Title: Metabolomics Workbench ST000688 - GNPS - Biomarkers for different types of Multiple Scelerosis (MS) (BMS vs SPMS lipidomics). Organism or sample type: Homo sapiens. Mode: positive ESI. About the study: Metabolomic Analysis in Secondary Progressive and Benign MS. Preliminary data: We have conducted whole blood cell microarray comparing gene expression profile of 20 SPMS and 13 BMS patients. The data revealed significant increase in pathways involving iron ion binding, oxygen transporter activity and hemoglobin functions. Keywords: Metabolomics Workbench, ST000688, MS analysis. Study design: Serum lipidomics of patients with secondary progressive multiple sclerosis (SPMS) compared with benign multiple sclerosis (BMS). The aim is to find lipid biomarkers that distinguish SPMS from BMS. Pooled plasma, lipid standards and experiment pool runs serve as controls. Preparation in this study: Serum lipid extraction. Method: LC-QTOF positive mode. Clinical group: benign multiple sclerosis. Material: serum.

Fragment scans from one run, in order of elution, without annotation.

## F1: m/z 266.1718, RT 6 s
266.1714:999 207.9262:18 206.0865:63 180.0191:17 165.0369:16 165.0031:54 150.0260:195 149.0225:270 122.0423:18 121.0365:19

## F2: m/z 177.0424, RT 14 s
177.0440:75 159.0281:180 149.0206:280 134.0935:458 119.0873:89 119.0250:111 118.0826:83 98.9734:999 59.0627:117 54.9884:91

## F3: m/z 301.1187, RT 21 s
283.1015:127 255.1073:999 241.0905:60 240.0838:102 227.1126:257 227.0771:57 212.0894:104 211.0816:66 210.0860:57 199.1181:63

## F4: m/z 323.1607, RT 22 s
323.1582:999 305.1295:46 287.1156:23 279.1139:25 262.9814:41 239.1011:265 222.0743:25 221.0868:33 164.0683:25 57.0720:267

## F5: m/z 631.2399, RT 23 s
631.2418:999 548.9523:287 490.9619:506 466.9484:664 466.9188:584 302.9443:697 286.9709:448 284.9729:486 268.9977:538 244.9537:737

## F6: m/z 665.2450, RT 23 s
665.2430:611 627.2161:648 605.2369:999 500.8596:338 315.0975:338 300.9486:377 284.9713:361 276.9015:612 268.9978:414 260.9277:353

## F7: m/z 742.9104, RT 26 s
742.9096:999 644.9339:275 578.9032:418 562.9291:766 480.9253:517 464.9529:412 398.9230:214 316.9198:469 300.9461:644 218.9425:277

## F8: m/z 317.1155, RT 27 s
317.1157:423 299.1396:173 257.1347:28 234.9169:127 227.1164:21 218.9427:352 136.9399:999

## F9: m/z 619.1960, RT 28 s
619.1954:999 617.1918:11 601.1796:10 575.2041:108 409.1633:11 351.0735:171 335.0783:7 333.0645:20 323.0843:7 307.0853:35

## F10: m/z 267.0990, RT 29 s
267.0990:268 249.1861:174 147.0640:328 135.1154:100 129.0549:171 121.0642:999 93.0714:238 91.0556:97 85.0294:96 69.0350:285

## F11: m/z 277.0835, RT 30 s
277.0840:999 260.1558:50 242.1816:28 228.1295:23 203.0910:57 196.1062:22 157.0496:175 157.0146:33 115.0378:32 98.9749:32

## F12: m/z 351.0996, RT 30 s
351.0991:999 333.2481:86 333.2084:57 333.1707:43 291.1499:94 291.1138:54 268.9958:234 221.1171:47 186.9961:247 104.9935:75
